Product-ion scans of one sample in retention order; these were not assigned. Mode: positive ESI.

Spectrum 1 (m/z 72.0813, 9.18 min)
53.0392 <1> 55.0549 <41> 56.0501 <1> 57.0579 <16> 72.0814 <100>.

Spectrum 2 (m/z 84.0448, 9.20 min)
50.0201 <1> 56.0501 <19> 69.0796 <1> 78.9730 <1> 84.0449 <100>.

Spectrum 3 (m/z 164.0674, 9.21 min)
82.0143 <14> 100.0247 <100> 118.0351 <37> 123.0404 <11> 140.0294 <2> 141.0507 <6>.

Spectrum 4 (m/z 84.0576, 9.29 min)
56.0501 <47> 68.9198 <2> 78.9500 <2> 84.0561 <100>.

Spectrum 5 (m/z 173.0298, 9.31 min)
60.9871 <10> 78.9975 <9> 80.9932 <13> 90.9036 <3> 97.0080 <9> 99.0036 <47> 104.0089 <7> 122.0193 <100> 132.0036 <23> 145.0352 <3> 149.9402 <2> 150.0141 <86> 173.0299 <5>.

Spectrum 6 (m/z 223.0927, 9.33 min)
55.0548 <3> 71.9908 <7> 114.0373 <13> 149.0230 <3> 158.9698 <12> 162.0310 <4> 174.9848 <8> 176.9805 <100> 178.0353 <3> 181.9857 <4> 191.0336 <2> 194.9910 <16> 199.9964 <37>.

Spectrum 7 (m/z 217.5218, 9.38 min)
55.0549 <94> 55.9350 <10> 56.9654 <100> 61.0112 <10> 71.9908 <39> 84.9602 <7> 97.0143 <8> 97.9375 <27> 102.9527 <18> 106.0195 <6> 114.0374 <22> 115.9479 <8> 118.9475 <8> 119.0526 <12> 119.9012 <24> 119.9189 <9> 120.9631 <11> 128.9509 <8> 134.9245 <8> 138.0262 <14> 138.9736 <6> 146.9613 <5> 152.9352 <8> 170.9456 <7> 176.9718 <13> 188.0303 <6> 194.9825 <5> 197.0090 <20>.

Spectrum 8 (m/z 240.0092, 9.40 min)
55.0548 <90> 56.9655 <6> 68.8924 <5> 71.9908 <70> 84.9601 <10> 91.0217 <5> 97.0797 <5> 114.0374 <21> 119.0526 <24> 139.9203 <4> 144.9909 <48> 170.0669 <4> 171.0067 <4> 176.1476 <4> 178.1889 <4> 181.0272 <36> 199.0378 <100> 210.9256 <5> 216.9679 <5> 221.9015 <6> 222.0539 <9> 240.0100 <61>.

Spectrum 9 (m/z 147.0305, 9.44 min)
60.9871 <10> 64.9279 <14> 78.9975 <14> 97.0080 <19> 99.0036 <3> 122.0193 <4> 123.9644 <12> 124.0151 <100> 142.0253 <11> 147.0308 <9>.

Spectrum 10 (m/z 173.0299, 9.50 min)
60.9871 <8> 78.9976 <10> 80.9931 <8> 90.9036 <4> 97.0080 <11> 99.0036 <49> 104.0089 <5> 122.0194 <100> 132.0036 <19> 145.0351 <4> 149.9404 <2> 150.0141 <83> 173.0300 <5>.

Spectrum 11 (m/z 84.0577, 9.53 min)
56.0501 <56> 67.0296 <4> 84.0561 <100>.

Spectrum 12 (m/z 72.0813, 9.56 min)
53.0392 <1> 55.0549 <43> 56.0501 <1> 57.0579 <16> 72.0813 <100>.

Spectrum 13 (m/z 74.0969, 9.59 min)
56.0501 <16> 57.0341 <4> 57.0705 <4> 74.0970 <100>.

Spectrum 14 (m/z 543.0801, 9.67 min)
56.9654 <32> 84.9602 <3> 98.9757 <100> 116.9860 <37> 128.9859 <2> 134.9965 <9> 140.0017 <4> 158.9963 <9> 174.9736 <2> 177.0068 <5> 228.0728 <2> 253.0049 <2> 270.0829 <4> 286.0780 <21> 304.0885 <27> 314.9509 <3> 327.1041 <3> 332.9615 <20> 350.9720 <2> 355.9778 <2>.

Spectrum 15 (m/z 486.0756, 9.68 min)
77.0088 <9> 101.0087 <45> 116.9857 <29> 119.0191 <71> 131.0189 <21> 134.9961 <30> 142.0347 <9> 143.0189 <52> 155.0195 <7> 158.9960 <49> 161.0294 <25> 177.0065 <15> 182.1026 <16> 202.1283 <9> 203.0398 <14> 212.0956 <8> 216.8081 <15> 221.0503 <24> 230.1056 <18> 246.1010 <14> 254.1056 <7> 262.0777 <18> 270.1006 <100> 286.0775 <9> 288.1114 <37> 311.1268 <8> 316.9842 <17> 406.1180 <8>.

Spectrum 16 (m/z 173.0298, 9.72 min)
60.9871 <11> 78.9975 <9> 80.9932 <12> 90.9037 <4> 97.0080 <9> 99.0036 <44> 104.0089 <7> 122.0194 <100> 132.0036 <19> 145.0351 <4> 150.0141 <81> 173.0301 <7>.

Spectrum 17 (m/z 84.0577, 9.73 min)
56.0501 <57> 84.0560 <100>.

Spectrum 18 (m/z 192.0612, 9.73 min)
68.9527 <4> 68.9827 <23> 82.0143 <13> 86.9932 <29> 100.0247 <42> 105.0035 <31> 105.0700 <2> 110.0089 <10> 118.0351 <13> 123.0140 <4> 123.0404 <2> 123.9643 <4> 128.0193 <100> 146.0296 <16> 151.0351 <11> 169.0343 <2>.

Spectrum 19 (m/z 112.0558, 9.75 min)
56.9655 <4> 59.9309 <7> 63.0489 <2> 67.0548 <3> 70.0657 <17> 70.9425 <4> 79.9972 <4> 80.0349 <5> 84.0449 <3> 84.0561 <5> 84.0813 <3> 89.0024 <100> 89.0400 <16> 98.0076 <18> 100.0247 <9> 102.0488 <3>.

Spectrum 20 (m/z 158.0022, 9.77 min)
56.9653 <9> 60.9871 <6> 63.0027 <4> 67.0549 <2> 69.0704 <2> 70.0657 <10> 74.9380 <3> 78.9975 <35> 81.0703 <3> 95.0859 <3> 97.0080 <100> 106.9922 <27> 112.0760 <4> 113.0599 <3> 120.0237 <5> 125.0026 <72> 130.0081 <3> 148.0185 <6>.

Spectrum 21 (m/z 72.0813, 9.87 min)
53.0392 <1> 55.0549 <42> 56.0501 <1> 57.0579 <16> 72.0813 <100>.

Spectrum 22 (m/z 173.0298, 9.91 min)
60.9871 <11> 78.9975 <9> 80.9932 <12> 90.9037 <5> 97.0079 <9> 99.0036 <44> 104.0089 <7> 122.0194 <100> 132.0036 <19> 145.0351 <5> 149.9401 <2> 150.0141 <86> 173.0300 <7>.

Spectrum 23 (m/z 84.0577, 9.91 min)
56.0501 <58> 61.9393 <2> 84.0561 <100>.

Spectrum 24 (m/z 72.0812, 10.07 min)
53.0393 <1> 55.0549 <42> 56.0501 <1> 57.0579 <16> 72.0813 <100>.

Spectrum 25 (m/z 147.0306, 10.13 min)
60.9871 <11> 64.9279 <14> 78.9976 <14> 97.0080 <23> 99.0036 <4> 122.0194 <4> 123.9645 <14> 124.0151 <100> 142.0254 <9> 147.0308 <11>.

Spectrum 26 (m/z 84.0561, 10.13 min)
55.9126 <2> 56.0501 <52> 63.0044 <2> 82.1010 <2> 84.0561 <100>.

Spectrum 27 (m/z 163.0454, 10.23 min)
55.0549 <3> 57.0705 <6> 60.9871 <3> 78.9976 <3> 89.0601 <4> 97.0079 <5> 122.0193 <8> 138.0341 <11> 140.0297 <100> 163.0456 <38>.

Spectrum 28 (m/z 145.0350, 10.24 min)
60.9871 <25> 62.9297 <14> 75.0266 <2> 78.9976 <21> 80.9932 <2> 93.0370 <3> 97.0080 <16> 99.0036 <2> 104.0088 <3> 121.9663 <18> 122.0194 <100> 145.0351 <5>.

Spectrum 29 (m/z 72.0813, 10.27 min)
53.0392 <1> 55.0549 <44> 57.0579 <16> 72.0813 <100>.

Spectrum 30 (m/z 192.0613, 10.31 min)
68.9527 <5> 68.9827 <17> 69.0705 <8> 82.0143 <13> 86.9931 <31> 100.0247 <41> 105.0035 <33> 110.0089 <10> 118.0351 <10> 123.0140 <4> 123.0404 <2> 123.9645 <3> 128.0193 <100> 128.0530 <6> 146.0297 <13> 151.0351 <16> 169.0348 <2>.

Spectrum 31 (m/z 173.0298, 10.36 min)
60.9871 <11> 78.9975 <9> 80.9932 <13> 90.9036 <4> 97.0079 <8> 99.0036 <45> 104.0088 <8> 122.0193 <100> 132.0036 <21> 145.0351 <4> 150.0141 <85> 173.0299 <6>.

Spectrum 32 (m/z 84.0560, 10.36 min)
56.0501 <64> 67.0297 <3> 84.0561 <100>.

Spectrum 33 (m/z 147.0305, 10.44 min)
60.9871 <9> 64.9278 <13> 78.9975 <11> 97.0079 <19> 99.0036 <4> 122.0193 <5> 123.9644 <14> 124.0150 <100> 142.0253 <11> 147.0307 <12>.

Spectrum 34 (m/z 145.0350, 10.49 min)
60.9871 <23> 62.9296 <12> 75.0266 <3> 78.9975 <18> 80.9932 <2> 93.0369 <3> 97.0080 <20> 99.0037 <3> 104.0089 <3> 121.9663 <16> 122.0193 <100> 145.0350 <7>.

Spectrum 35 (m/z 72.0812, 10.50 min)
53.0393 <2> 55.0549 <45> 56.0501 <1> 57.0579 <15> 72.0813 <100>.

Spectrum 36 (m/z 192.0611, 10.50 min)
64.9279 <2> 68.9527 <4> 68.9827 <16> 82.0143 <14> 86.9931 <29> 100.0247 <45> 105.0035 <36> 110.0089 <9> 118.0350 <11> 123.0139 <4> 123.0405 <4> 123.9644 <4> 128.0193 <100> 146.0296 <17> 151.0351 <14> 169.0344 <2> 169.0456 <2>.

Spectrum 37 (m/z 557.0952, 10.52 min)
56.9654 <43> 84.9602 <4> 98.9757 <100> 116.9861 <42> 128.9858 <3> 134.9965 <11> 140.0018 <5> 158.9964 <9> 174.9735 <2> 177.0069 <5> 242.0884 <4> 253.0052 <2> 284.0984 <3> 300.0937 <41> 314.9509 <4> 318.1042 <21> 332.9615 <25> 341.1202 <6> 350.9724 <2> 355.9775 <3> 385.1464 <4> 413.1780 <2> 516.0700 <2>.

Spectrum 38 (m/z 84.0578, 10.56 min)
54.9203 <2> 56.0501 <51> 84.0561 <100>.

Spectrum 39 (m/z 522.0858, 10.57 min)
55.0548 <3> 64.0177 <2> 64.9855 <3> 69.0705 <10> 74.0882 <3> 78.9974 <4> 97.0080 <7> 104.9926 <25> 121.0075 <8> 132.0610 <3> 133.0076 <4> 142.9384 <100> 147.0232 <7> 148.1059 <3> 159.0231 <4> 165.0133 <6> 215.8140 <3> 223.0389 <4> 241.0111 <9> 273.0002 <7> 278.0816 <8> 280.0769 <14> 303.3041 <3> 320.0937 <4> 422.1236 <4>.

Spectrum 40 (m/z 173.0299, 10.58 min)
60.9871 <10> 78.9975 <9> 80.9932 <11> 90.9037 <4> 97.0080 <9> 99.0036 <47> 104.0089 <7> 122.0194 <100> 132.0036 <21> 145.0352 <5> 150.0141 <85> 173.0301 <7>.

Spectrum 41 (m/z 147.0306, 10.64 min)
56.0582 <2> 60.9871 <13> 64.9278 <12> 78.9975 <12> 97.0080 <18> 99.0037 <3> 122.0192 <4> 123.9644 <10> 124.0150 <100> 142.0254 <10> 147.0308 <11>.

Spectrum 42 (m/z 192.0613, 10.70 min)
68.9526 <5> 68.9827 <18> 82.0142 <12> 86.9932 <33> 100.0247 <47> 105.0035 <36> 110.0088 <11> 118.0350 <12> 118.9839 <3> 123.0138 <5> 123.0404 <4> 123.9644 <3> 128.0193 <100> 146.0296 <15> 151.0351 <13>.

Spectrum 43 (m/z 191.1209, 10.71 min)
56.9654 <5> 72.9377 <7> 79.0548 <5> 80.9455 <19> 82.9475 <4> 91.0546 <4> 93.0704 <5> 105.9632 <61> 108.9044 <26> 113.9638 <6> 116.9663 <21> 122.0192 <14> 138.0340 <14> 139.9821 <18> 140.0297 <100> 146.0632 <5> 149.0821 <4> 149.9305 <4> 149.9404 <4> 149.9528 <11> 150.0141 <22> 163.0456 <12> 166.0291 <8> 167.9506 <4> 167.9631 <7> 167.9769 <17> 168.0245 <55> 169.0343 <6>.

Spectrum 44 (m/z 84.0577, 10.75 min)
56.0501 <69> 62.9225 <3> 63.0846 <3> 84.0561 <100>.

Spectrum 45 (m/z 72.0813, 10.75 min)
53.0392 <1> 55.0549 <46> 56.0501 <1> 57.0579 <16> 72.0813 <100>.

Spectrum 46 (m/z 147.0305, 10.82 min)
60.9871 <11> 64.9278 <12> 78.9975 <12> 97.0079 <17> 99.0036 <3> 106.0046 <2> 122.0193 <5> 123.9644 <12> 124.0150 <100> 142.0253 <10> 147.0307 <12>.

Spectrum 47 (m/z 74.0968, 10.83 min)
55.0041 <1> 56.0501 <12> 57.0341 <5> 57.0705 <2> 57.9695 <1> 74.0970 <100>.

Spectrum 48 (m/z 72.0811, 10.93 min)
55.0548 <42> 56.0501 <1> 57.0579 <13> 72.0813 <100>.

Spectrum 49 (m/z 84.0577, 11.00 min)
56.0501 <56> 70.0321 <3> 84.0561 <100>.

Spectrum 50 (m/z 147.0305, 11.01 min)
60.9871 <13> 64.9278 <12> 78.9975 <11> 97.0079 <18> 99.0036 <3> 106.0044 <3> 122.0193 <4> 123.9644 <11> 124.0150 <100> 142.0254 <10> 147.0307 <11>.

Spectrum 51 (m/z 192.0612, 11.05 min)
68.9433 <3> 68.9526 <5> 68.9827 <19> 82.0142 <13> 86.9931 <30> 100.0246 <40> 105.0035 <38> 110.0089 <12> 118.0350 <13> 118.9839 <4> 123.0139 <4> 123.0403 <5> 123.9645 <3> 128.0193 <100> 146.0296 <16> 151.0351 <16>.

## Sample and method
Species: Arabidopsis thaliana
Acquired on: Q Exactive
Study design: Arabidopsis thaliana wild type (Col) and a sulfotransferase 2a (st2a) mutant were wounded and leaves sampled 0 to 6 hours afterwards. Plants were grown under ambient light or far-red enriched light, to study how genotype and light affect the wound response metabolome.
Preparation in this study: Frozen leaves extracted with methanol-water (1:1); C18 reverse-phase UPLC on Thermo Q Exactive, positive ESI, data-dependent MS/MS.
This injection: genotype: wild type (Col); extract: methanol-water (1:1); method: C18 reverse phase, positive ESI, Q Exactive; time: 3 h after wounding; treatment: wounding; material: leaves; setting: ambient light
Data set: Athaliana WT mutant 0-6h positive mode
